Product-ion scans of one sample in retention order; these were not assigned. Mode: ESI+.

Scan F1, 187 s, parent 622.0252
226.9135: 7; 277.1248: 6; 331.9494: 7; 352.9421: 9; 411.1845: 6; 431.1499: 7; 432.1387: 12; 432.1952: 22; 433.2022: 7; 437.1371: 9;
477.9912: 7; 480.9810: 6; 521.0153: 6; 538.8264: 6; 540.0029: 7; 558.0390: 6; 605.3685: 6; 622.0229: 100

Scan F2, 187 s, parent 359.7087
133.0813: 24; 133.1037: 26; 165.0845: 30; 171.0956: 26; 177.1109: 25; 185.0854: 33; 186.1089: 28; 193.0455: 25; 231.0859: 27; 237.0776: 100;
240.1200: 30; 267.1930: 24; 309.1643: 39; 336.6795: 29; 337.1176: 25; 340.7084: 31; 342.2217: 30; 351.1983: 31

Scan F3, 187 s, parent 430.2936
117.0888: 29; 141.0479: 26; 175.0936: 25; 225.0165: 100; 228.1149: 28; 241.1435: 26; 243.0173: 26; 243.0398: 32; 261.0412: 41; 270.1685: 32;
292.1700: 36; 311.6739: 26; 338.2179: 29; 380.2313: 52; 384.2217: 30; 413.2568: 73; 414.2684: 31; 430.2893: 34

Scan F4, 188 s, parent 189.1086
83.0820: 2; 97.0998: 17; 101.0559: 5; 101.0930: 2; 107.0823: 6; 123.0784: 2; 125.0955: 41; 125.9831: 2; 129.0680: 2; 143.1040: 3;
153.0864: 2; 154.0962: 2; 171.1003: 88; 172.0363: 2; 172.1055: 5; 189.1107: 100

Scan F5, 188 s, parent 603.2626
87.0476: 16; 97.0654: 14; 103.0346: 26; 105.0713: 17; 117.0880: 12; 197.0514: 11; 207.1157: 13; 227.0580: 11; 228.1169: 11; 233.0790: 12;
263.0671: 13; 412.1627: 18; 413.2593: 11; 415.1632: 100; 416.1447: 12; 417.1737: 24; 557.3123: 15; 586.3353: 14

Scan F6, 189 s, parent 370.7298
89.0578: 34; 102.0666: 20; 133.0844: 100; 155.0940: 17; 166.0839: 15; 177.1098: 82; 199.1263: 33; 221.1286: 24; 228.1213: 17; 243.1469: 20;
265.1602: 20; 266.1595: 14; 274.1588: 19; 291.1871: 17; 333.1758: 15; 340.2161: 15; 362.2179: 26; 369.1821: 14

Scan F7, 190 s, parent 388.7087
89.0582: 100; 99.0406: 15; 103.0364: 46; 133.0817: 67; 147.0636: 17; 151.0585: 18; 166.0888: 15; 181.0595: 15; 190.0997: 21; 195.0981: 22;
221.1297: 25; 232.1302: 39; 243.1557: 19; 254.1343: 15; 377.1364: 15; 378.7398: 17; 380.2012: 20; 380.7112: 41

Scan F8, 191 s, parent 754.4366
87.0424: 6; 103.0750: 7; 175.0900: 6; 189.0727: 8; 206.1526: 9; 208.1249: 9; 228.1258: 8; 251.1207: 8; 263.0916: 8; 295.1773: 8;
351.0399: 6; 420.1854: 6; 635.5103: 8; 670.3381: 6; 734.4216: 8; 736.3641: 7; 737.4073: 9; 754.4422: 100

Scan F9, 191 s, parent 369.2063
87.0416: 24; 89.0574: 47; 103.0384: 100; 103.0725: 48; 133.0858: 41; 175.0990: 26; 177.1129: 60; 191.0886: 22; 193.1051: 24; 199.1231: 28;
221.1279: 25; 231.1381: 20; 265.1600: 23; 293.1728: 24; 349.1933: 20; 353.2108: 24; 362.7491: 27; 367.6861: 23

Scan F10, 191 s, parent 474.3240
87.0420: 23; 145.0266: 18; 177.1134: 22; 186.1149: 19; 269.1317: 22; 277.0901: 34; 319.1716: 23; 329.0662: 25; 333.1353: 20; 340.9330: 22;
348.2485: 22; 401.2591: 25; 422.1911: 25; 457.2928: 68; 458.2936: 30; 467.7107: 20; 472.2667: 28; 474.3248: 100

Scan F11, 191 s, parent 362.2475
87.0398: 9; 95.0846: 14; 107.0826: 16; 123.1139: 12; 181.0696: 11; 183.1347: 12; 214.2141: 11; 216.1807: 8; 237.0534: 8; 250.7944: 12;
251.1994: 22; 299.1769: 14; 305.1344: 10; 306.2144: 11; 308.2170: 24; 326.2298: 100; 326.2797: 13; 345.1520: 10

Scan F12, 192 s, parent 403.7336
87.0418: 13; 89.0576: 25; 133.0840: 100; 144.0788: 8; 166.0878: 12; 177.1122: 26; 178.1126: 16; 188.0990: 14; 210.1138: 20; 219.0895: 9;
232.1437: 9; 254.1410: 8; 283.1713: 10; 354.4005: 11; 384.2332: 13; 384.7441: 13; 395.2239: 76; 395.7272: 31

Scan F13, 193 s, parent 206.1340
102.0572: 23; 165.0558: 15; 170.1268: 13; 187.1019: 11; 188.0721: 4; 188.0955: 4; 188.1248: 12; 206.1371: 100

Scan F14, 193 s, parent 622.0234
123.0775: 4; 133.0978: 6; 146.9818: 4; 218.0287: 4; 227.1166: 4; 229.9616: 4; 311.9505: 6; 327.9577: 4; 331.9555: 11; 504.1993: 4;
525.1377: 3; 534.6719: 4; 539.9919: 6; 544.2874: 4; 549.2363: 4; 619.3593: 5; 620.4199: 5; 622.0271: 100

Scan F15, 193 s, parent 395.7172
89.0564: 54; 103.0376: 49; 104.0420: 47; 107.0536: 38; 121.0792: 40; 134.0897: 38; 151.0962: 33; 156.0719: 33; 177.1124: 100; 195.0887: 68;
232.1280: 38; 235.1155: 41; 239.1159: 92; 265.1619: 38; 350.1896: 37; 360.1506: 32; 361.1422: 36; 377.1592: 49

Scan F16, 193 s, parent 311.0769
93.0561: 4; 136.0421: 5; 155.1751: 4; 170.0545: 5; 199.0624: 4; 218.0213: 37; 235.1218: 4; 238.2361: 6; 247.1373: 4; 248.8407: 3;
273.1201: 6; 277.1369: 9; 291.1330: 20; 292.1354: 11; 293.1380: 5; 295.1481: 5; 309.1420: 48; 311.0777: 100

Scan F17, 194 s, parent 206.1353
121.0830: 15; 125.9883: 12; 126.0871: 10; 147.1115: 12; 159.1153: 7; 170.1223: 10; 177.9786: 12; 188.1221: 13; 203.9646: 7; 206.1349: 100

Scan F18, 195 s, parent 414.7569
89.0576: 53; 111.0733: 8; 124.0761: 13; 133.0842: 100; 134.0869: 10; 146.0943: 8; 155.0995: 11; 166.0824: 8; 177.1113: 89; 195.1205: 9;
199.1280: 13; 221.1380: 38; 222.1390: 9; 265.1597: 16; 309.1815: 9; 406.2461: 26; 406.7491: 16; 413.2074: 20

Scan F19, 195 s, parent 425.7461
89.0571: 78; 132.9564: 11; 133.0835: 100; 144.0748: 13; 166.0906: 15; 177.1115: 38; 199.1231: 12; 217.1038: 14; 221.1348: 26; 232.1249: 14;
243.1481: 27; 254.1400: 23; 406.2554: 17; 406.7436: 16; 407.2531: 21; 415.2562: 18; 417.2379: 63; 417.7421: 35

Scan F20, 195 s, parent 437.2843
87.0418: 48; 103.0344: 65; 113.0604: 56; 133.0793: 67; 135.0954: 47; 156.9832: 53; 165.0849: 60; 177.1118: 100; 221.1348: 52; 245.1361: 39;
249.1528: 53; 253.1595: 41; 323.0664: 38; 339.2089: 75; 394.2344: 44; 397.2431: 37; 435.2273: 45; 435.7174: 36

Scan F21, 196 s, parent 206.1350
158.1223: 12; 163.1475: 10; 170.1112: 20; 174.9881: 10; 188.1343: 15; 189.1113: 6; 206.1357: 100

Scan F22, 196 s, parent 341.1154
127.9175: 7; 133.0729: 21; 161.0936: 20; 185.9630: 4; 195.1044: 13; 217.0136: 12; 226.9588: 30; 241.1628: 15; 271.0534: 6; 305.1200: 25;
305.1702: 10; 316.9736: 23; 321.0388: 16; 322.2377: 15; 323.1553: 8; 339.0740: 13; 339.1837: 13; 341.1162: 100

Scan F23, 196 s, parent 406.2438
89.0572: 25; 103.0752: 15; 118.0866: 13; 133.0852: 100; 147.1040: 14; 155.0992: 16; 177.1106: 66; 199.1231: 16; 203.1262: 13; 211.1111: 14;
221.1339: 20; 222.1498: 13; 243.1529: 31; 283.1688: 14; 292.6901: 14; 326.2324: 23; 377.1175: 12; 404.2014: 15

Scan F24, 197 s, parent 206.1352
174.1075: 8; 185.9660: 8; 187.0734: 7; 188.1272: 14; 204.2032: 3; 206.1346: 100

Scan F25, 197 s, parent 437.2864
89.0602: 31; 115.0729: 17; 133.0848: 59; 169.0983: 13; 199.1291: 18; 205.1134: 15; 221.1350: 18; 232.1133: 20; 251.1150: 19; 297.1094: 13;
353.2079: 14; 389.2481: 15; 407.2200: 17; 418.1924: 13; 428.2561: 25; 434.8377: 23; 435.2203: 100; 435.7214: 48

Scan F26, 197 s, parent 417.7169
89.0560: 80; 90.0624: 46; 103.0371: 100; 119.0653: 36; 132.0742: 56; 133.0833: 46; 134.0910: 41; 147.0618: 79; 177.1093: 59; 193.0632: 44;
258.1617: 51; 367.1890: 65; 398.2442: 66; 400.2133: 39; 401.1441: 41; 403.1245: 38; 415.2077: 38; 416.1984: 46

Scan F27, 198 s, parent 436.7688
89.0575: 66; 133.0851: 100; 134.0878: 7; 166.0883: 9; 177.1101: 42; 188.1016: 7; 219.1230: 9; 221.1377: 21; 243.1493: 12; 265.1618: 7;
266.1747: 7; 283.1758: 5; 287.1723: 7; 309.1870: 10; 392.7489: 6; 428.2569: 28; 428.7404: 6; 435.2136: 11

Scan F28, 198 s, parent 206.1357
107.0874: 15; 157.1579: 9; 159.1411: 11; 170.1188: 26; 178.1184: 33; 186.9227: 6; 188.1220: 22; 206.1368: 100

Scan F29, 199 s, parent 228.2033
132.8828: 5; 144.9504: 10; 149.0644: 11; 156.1348: 20; 173.0756: 11; 183.1486: 100; 184.1513: 15; 186.9548: 8

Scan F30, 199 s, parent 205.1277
102.0585: 1; 103.0758: 2; 159.1511: 3; 174.1104: 6; 178.1211: 11; 179.1246: 3; 205.1295: 100

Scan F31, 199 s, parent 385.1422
167.0461: 7; 179.1235: 6; 184.1441: 5; 205.1282: 25; 238.0286: 7; 240.0805: 5; 273.1812: 6; 277.0972: 5; 285.1899: 6; 287.2019: 6;
315.1927: 5; 333.1637: 7; 349.2122: 7; 351.1810: 5; 365.1886: 5; 369.2406: 4; 383.0879: 5; 385.1454: 100

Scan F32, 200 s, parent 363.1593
121.0999: 14; 153.0908: 17; 155.0670: 19; 167.0152: 12; 173.0767: 100; 177.0902: 17; 179.0916: 17; 195.1233: 13; 213.1244: 16; 217.1033: 33;
218.1139: 16; 253.1771: 15; 309.2018: 12; 311.2217: 16; 326.2319: 44; 344.2305: 15; 345.1554: 41; 361.2102: 52

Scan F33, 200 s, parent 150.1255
91.0534: 31; 92.0553: 13; 117.1146: 10; 119.0832: 34; 131.9987: 10; 150.1260: 100

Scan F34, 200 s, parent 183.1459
109.1043: 3; 116.9644: 2; 124.0697: 3; 138.9891: 2; 141.9348: 2; 141.9581: 17; 141.9960: 3; 143.0842: 5; 156.1362: 89; 156.1638: 2;
156.1971: 2; 157.1410: 6; 159.9685: 2; 160.9679: 2; 161.0703: 2; 161.0988: 4; 173.0006: 2; 183.1464: 100

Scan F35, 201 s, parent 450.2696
87.0404: 7; 89.0575: 92; 131.0673: 7; 133.0845: 100; 155.0994: 13; 177.1112: 56; 193.0465: 36; 194.0516: 11; 199.1218: 16; 221.1356: 22;
222.1405: 9; 237.0742: 12; 238.0802: 8; 265.1645: 10; 353.2113: 7; 431.1949: 19; 432.2014: 10; 450.2649: 14

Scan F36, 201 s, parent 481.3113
117.0876: 59; 133.0834: 98; 135.0823: 79; 183.0591: 70; 183.0787: 100; 193.0642: 59; 217.1057: 59; 285.1077: 53; 303.1286: 62; 375.1961: 59;
393.1753: 55; 415.1889: 66; 427.8016: 60; 447.2297: 60; 459.7780: 51; 465.2249: 58; 479.2403: 63; 479.7438: 67

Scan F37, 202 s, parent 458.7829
89.0574: 74; 103.0378: 38; 133.0822: 100; 147.0629: 22; 166.0861: 35; 167.1076: 12; 177.1136: 24; 178.1144: 31; 221.1331: 17; 243.1460: 17;
265.1616: 22; 275.1099: 13; 282.1525: 14; 311.1922: 13; 364.4344: 13; 367.1930: 18; 443.2401: 13; 457.2443: 31

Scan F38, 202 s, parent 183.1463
97.9663: 45; 98.9706: 43; 115.0531: 41; 141.9538: 100; 143.0837: 80; 154.0910: 55; 159.9686: 69; 161.0949: 30; 179.1130: 66

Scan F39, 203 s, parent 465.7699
88.0446: 16; 89.0559: 40; 90.0603: 16; 103.0367: 100; 133.0836: 61; 147.0661: 16; 175.0938: 37; 197.0975: 18; 217.1146: 15; 221.1357: 21;
243.1485: 24; 280.1535: 15; 337.0325: 17; 415.7626: 17; 457.2719: 19; 463.2567: 64; 464.2184: 18; 464.2570: 50

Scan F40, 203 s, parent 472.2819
89.0577: 35; 102.0647: 7; 117.0896: 8; 131.0673: 5; 133.0831: 100; 134.0817: 8; 147.0988: 6; 155.0949: 6; 177.1095: 69; 193.0482: 5;
199.1217: 11; 219.1328: 6; 221.1357: 30; 243.1478: 11; 249.1703: 5; 265.1594: 11; 371.2291: 6; 465.7751: 5

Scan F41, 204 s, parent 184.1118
141.9668: 31; 141.9803: 32; 142.9619: 20; 144.0212: 7; 156.1432: 28; 159.9668: 55; 161.0991: 100; 163.1131: 30; 165.0900: 31; 184.1093: 72

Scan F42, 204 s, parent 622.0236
99.0880: 5; 109.0592: 5; 117.0853: 4; 203.1380: 4; 225.1669: 5; 225.9262: 4; 228.9033: 5; 265.9443: 4; 268.9376: 5; 291.9428: 4;
331.9492: 5; 352.2283: 5; 371.1718: 5; 435.2032: 5; 475.9911: 13; 540.0142: 5; 558.0114: 5; 622.0313: 100

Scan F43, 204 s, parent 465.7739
103.0382: 100; 121.0818: 18; 131.0731: 16; 133.0857: 31; 170.0354: 15; 172.0890: 15; 180.1089: 16; 210.1154: 18; 219.1171: 17; 228.1159: 31;
235.1154: 15; 267.1811: 17; 353.1735: 14; 449.1544: 15; 449.1935: 14; 463.2543: 53; 463.2901: 17; 464.2401: 30

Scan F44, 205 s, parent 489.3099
89.0584: 31; 103.0392: 38; 131.0672: 28; 133.0843: 54; 175.0953: 13; 177.1103: 43; 188.1017: 16; 193.0459: 100; 221.1305: 14; 237.0739: 38;
265.1629: 14; 281.0992: 15; 310.1763: 12; 472.3223: 12; 475.2151: 69; 480.8274: 13; 483.2772: 21; 487.2241: 12

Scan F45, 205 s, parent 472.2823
89.0572: 32; 103.0366: 37; 104.0788: 20; 124.0842: 30; 133.0819: 95; 133.1358: 18; 134.0877: 17; 140.0634: 19; 177.0928: 26; 177.1084: 17;
193.0476: 100; 209.1004: 25; 219.1399: 19; 259.1008: 18; 277.1084: 18; 289.1414: 24; 302.0143: 23; 337.2264: 21

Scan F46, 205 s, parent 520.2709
87.0429: 36; 133.0883: 50; 177.1090: 61; 208.1262: 38; 229.1411: 36; 239.0972: 46; 311.6628: 53; 392.2117: 35; 417.9408: 35; 425.7075: 36;
457.1391: 47; 475.2144: 53; 493.0899: 41; 499.1433: 40; 513.2619: 43; 517.7858: 57; 518.2766: 36; 520.2762: 100

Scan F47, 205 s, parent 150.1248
91.0523: 45; 92.0511: 13; 119.0806: 37; 150.1264: 100

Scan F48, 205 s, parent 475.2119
89.0555: 23; 103.0354: 59; 147.0592: 25; 170.0787: 21; 177.1083: 55; 193.0464: 100; 235.1219: 19; 237.0723: 87; 237.1396: 27; 238.0776: 25;
275.1602: 19; 283.1484: 31; 314.9476: 21; 350.1483: 23; 351.2057: 20; 459.9024: 23; 473.2023: 86; 473.2894: 19

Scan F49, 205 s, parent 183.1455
85.0594: 27; 97.0496: 36; 97.9673: 57; 98.9727: 26; 101.0411: 36; 107.0818: 36; 131.9660: 26; 141.9626: 42; 142.9268: 28; 143.0880: 47;
156.1376: 100; 159.9631: 71; 161.0979: 97; 183.1480: 25

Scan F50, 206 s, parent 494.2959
89.0565: 51; 131.0692: 12; 133.0845: 100; 155.0965: 15; 175.0959: 11; 177.1101: 62; 178.1147: 12; 193.0471: 16; 199.1251: 11; 221.1381: 19;
237.0761: 16; 243.1491: 12; 265.1585: 13; 397.2415: 13; 475.2159: 17; 476.2264: 12; 487.7863: 15; 494.2976: 19

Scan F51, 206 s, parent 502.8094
80.0526: 9; 87.0440: 9; 89.0574: 43; 117.0882: 19; 133.0837: 100; 175.0983: 13; 177.1091: 56; 178.1172: 11; 189.1067: 10; 193.0517: 10;
199.1250: 14; 221.1358: 37; 237.0752: 9; 265.1610: 17; 309.1823: 13; 425.0023: 11; 494.2993: 25; 494.7821: 13

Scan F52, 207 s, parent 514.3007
87.0409: 22; 89.0575: 77; 133.0832: 100; 148.0612: 13; 160.0635: 15; 166.0885: 20; 176.1189: 13; 177.1142: 22; 194.1359: 14; 232.1257: 23;
261.1308: 21; 287.6928: 16; 333.0661: 14; 503.3201: 16; 505.2916: 30; 505.7933: 19; 511.1775: 24; 514.3069: 34

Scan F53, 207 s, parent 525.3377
133.0853: 60; 177.1049: 49; 218.1213: 46; 219.1250: 53; 221.1380: 100; 225.0827: 47; 243.1540: 55; 309.1053: 39; 323.0446: 40; 355.0432: 39;
371.2182: 41; 385.0107: 52; 442.2661: 57; 516.2368: 42; 516.8188: 58; 516.8488: 38; 523.2653: 90; 523.3246: 39

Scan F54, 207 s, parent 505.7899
89.0560: 48; 103.0407: 20; 133.0842: 100; 134.0898: 15; 144.0782: 17; 177.1079: 45; 188.1007: 35; 193.0514: 86; 200.1308: 16; 210.1182: 26;
221.1435: 18; 232.1301: 23; 261.1303: 18; 262.9305: 16; 327.1686: 15; 443.2288: 16; 472.7943: 16; 479.2495: 21

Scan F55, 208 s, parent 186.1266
99.0606: 4; 136.9478: 13; 139.1115: 23; 145.1027: 26; 154.0855: 15; 163.1115: 56; 164.1176: 10; 168.1130: 13; 168.1223: 20; 186.1246: 100

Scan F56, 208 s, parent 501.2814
89.0575: 66; 90.0618: 16; 103.0379: 81; 131.0696: 26; 133.0850: 100; 147.0648: 15; 147.0822: 19; 161.1206: 18; 171.1138: 15; 177.1115: 60;
178.1299: 17; 183.1040: 19; 199.1215: 18; 228.1230: 16; 243.1440: 23; 385.0428: 33; 415.2711: 20; 485.2962: 19

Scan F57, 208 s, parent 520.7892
103.0371: 10; 131.0704: 12; 133.0828: 16; 177.1105: 35; 191.0945: 7; 193.0485: 100; 209.1003: 8; 221.1354: 11; 235.1149: 10; 237.0735: 35;
287.1738: 8; 295.1758: 8; 309.1895: 10; 325.1562: 7; 333.0630: 19; 348.2049: 7; 509.8101: 13; 519.2433: 11

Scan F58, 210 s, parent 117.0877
116.0687: 49; 116.1050: 41; 117.0889: 100; 117.3136: 6; 117.4079: 15

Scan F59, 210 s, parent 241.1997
115.0372: 6; 121.0947: 2; 123.1156: 31; 124.1158: 3; 139.1098: 7; 140.1439: 4; 141.1479: 5; 151.1468: 4; 158.1527: 3; 160.9843: 2;
166.1233: 4; 182.1615: 5; 185.1152: 2; 193.0309: 4; 222.1440: 3; 223.1241: 2; 223.1658: 8; 241.2028: 100

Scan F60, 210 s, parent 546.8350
89.0568: 27; 102.0687: 7; 103.0337: 7; 131.0732: 8; 133.0847: 100; 177.1116: 57; 178.1115: 11; 199.1173: 6; 219.1206: 8; 221.1394: 37;
223.1478: 8; 240.1515: 7; 254.1448: 12; 265.1700: 14; 283.1741: 10; 309.1962: 11; 545.2834: 34; 546.8345: 19

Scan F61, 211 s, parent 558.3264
89.0573: 60; 122.0659: 14; 131.0698: 19; 133.0841: 55; 177.1122: 65; 192.1355: 18; 221.1359: 21; 265.1638: 17; 298.1685: 17; 391.1989: 14;
546.8350: 33; 547.3442: 17; 549.3224: 31; 550.3240: 18; 555.2039: 43; 555.3583: 18; 555.8570: 29; 558.3316: 100

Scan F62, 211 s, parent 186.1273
91.0534: 16; 97.0626: 19; 97.0997: 19; 127.0920: 15; 130.1198: 10; 139.1122: 10; 145.1050: 37; 146.0994: 10; 157.1404: 14; 159.9663: 5;
162.8012: 9; 163.1133: 100; 164.1082: 12; 167.1028: 29; 169.0867: 9; 186.1305: 37

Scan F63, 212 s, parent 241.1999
84.0771: 3; 99.0393: 2; 103.0710: 1; 123.1149: 21; 140.1444: 8; 149.0962: 3; 153.0886: 3; 165.0759: 3; 195.1273: 4; 203.0557: 2;
203.1247: 3; 205.1192: 8; 223.1474: 4; 237.9990: 4; 241.2036: 100

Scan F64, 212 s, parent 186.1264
97.1011: 22; 107.0851: 12; 111.0409: 14; 118.9421: 10; 127.0853: 13; 139.1098: 44; 142.0867: 14; 143.0889: 13; 144.0891: 9; 145.1009: 37;
146.1069: 14; 163.0846: 12; 163.1123: 64; 163.1435: 10; 163.2047: 12; 164.1162: 22; 181.1238: 20; 186.1292: 100

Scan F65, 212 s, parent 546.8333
89.0594: 31; 103.0358: 85; 131.0713: 22; 133.0827: 100; 147.0643: 26; 156.1182: 23; 177.1069: 36; 178.1134: 26; 187.0704: 19; 193.0997: 23;
202.9652: 21; 218.0943: 24; 235.1135: 23; 327.2047: 23; 375.7330: 21; 438.0200: 22; 443.2000: 21; 465.2931: 22

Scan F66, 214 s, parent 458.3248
89.0571: 17; 103.0784: 14; 147.0961: 15; 201.1236: 13; 207.1515: 12; 233.1718: 12; 263.1881: 11; 292.1459: 15; 307.1755: 13; 325.2254: 12;
326.0804: 12; 360.1755: 13; 387.2616: 12; 422.2863: 12; 437.2085: 14; 441.3040: 100; 442.2693: 11; 451.7594: 14

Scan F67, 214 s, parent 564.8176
89.0557: 33; 103.0368: 100; 103.0724: 25; 133.0843: 26; 147.0650: 22; 213.1102: 25; 221.1351: 30; 235.1190: 31; 237.0846: 22; 266.1700: 20;
358.2079: 16; 388.6678: 18; 448.9992: 15; 500.2487: 17; 511.3051: 18; 523.0851: 19; 553.8294: 16; 563.2706: 25

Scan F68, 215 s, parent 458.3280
130.0719: 18; 143.1064: 31; 145.1229: 19; 147.0980: 47; 150.1141: 22; 161.1161: 52; 191.1133: 21; 205.1487: 40; 238.0810: 18; 263.1862: 25;
278.1631: 23; 299.1219: 18; 308.2145: 19; 332.1524: 18; 339.1122: 23; 365.2557: 20; 441.3012: 100; 458.3312: 25

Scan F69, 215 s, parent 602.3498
89.0582: 81; 133.0828: 97; 177.1091: 100; 221.1346: 37; 265.1585: 58; 485.2889: 26; 541.2182: 25; 590.8607: 43; 591.3609: 47; 592.3789: 29;
593.3387: 43; 593.8453: 36; 594.3662: 31; 599.2221: 37; 599.3701: 34; 599.8905: 48; 600.2369: 37; 602.3557: 68

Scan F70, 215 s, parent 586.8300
103.0381: 77; 117.0846: 19; 133.0844: 100; 177.1091: 28; 228.1167: 18; 235.1136: 21; 244.1525: 22; 305.1539: 27; 321.1861: 18; 364.2017: 23;
369.1839: 24; 379.9689: 20; 417.1942: 18; 485.1374: 21; 567.2426: 18; 584.3627: 26; 585.2453: 31; 586.8256: 27

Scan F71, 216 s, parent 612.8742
89.0576: 40; 124.0790: 16; 133.0849: 67; 161.1140: 13; 175.0954: 21; 177.1111: 100; 219.1237: 12; 221.1402: 24; 241.1360: 11; 265.1627: 16;
289.1536: 12; 309.1878: 14; 319.1457: 12; 582.3198: 11; 609.3711: 11; 610.3157: 11; 611.3220: 46; 612.8765: 35

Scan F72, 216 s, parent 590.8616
87.0649: 21; 89.0584: 62; 103.0365: 34; 103.0830: 18; 111.0614: 23; 133.0847: 100; 177.1111: 26; 207.1196: 19; 221.1356: 40; 266.1621: 20;
327.1975: 29; 419.7160: 30; 494.3037: 17; 513.9604: 23; 530.3704: 23; 548.0514: 19; 565.2806: 18; 587.3599: 17

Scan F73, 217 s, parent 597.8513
89.0562: 37; 103.0592: 31; 104.0655: 23; 131.0694: 35; 133.0824: 100; 177.1080: 55; 239.1237: 32; 295.6882: 28; 309.1908: 28; 327.1560: 27;
347.1704: 23; 395.1627: 30; 513.6790: 29; 537.3178: 25; 552.3120: 23; 554.2930: 28; 578.0167: 23; 597.8527: 31

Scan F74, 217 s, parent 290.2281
89.0645: 8; 121.0062: 9; 159.1274: 15; 171.1360: 100; 203.0473: 8; 253.1042: 9; 255.0623: 9; 263.1949: 7; 270.1219: 7; 271.1855: 13;
272.1703: 5; 290.2321: 79

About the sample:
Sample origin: Homo sapiens
Acquired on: maXis
Study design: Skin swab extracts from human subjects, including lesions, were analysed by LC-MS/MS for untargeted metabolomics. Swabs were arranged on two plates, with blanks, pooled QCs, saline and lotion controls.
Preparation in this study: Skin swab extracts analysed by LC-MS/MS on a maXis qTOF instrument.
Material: skin swab extract
Study: skin swabs
Accession: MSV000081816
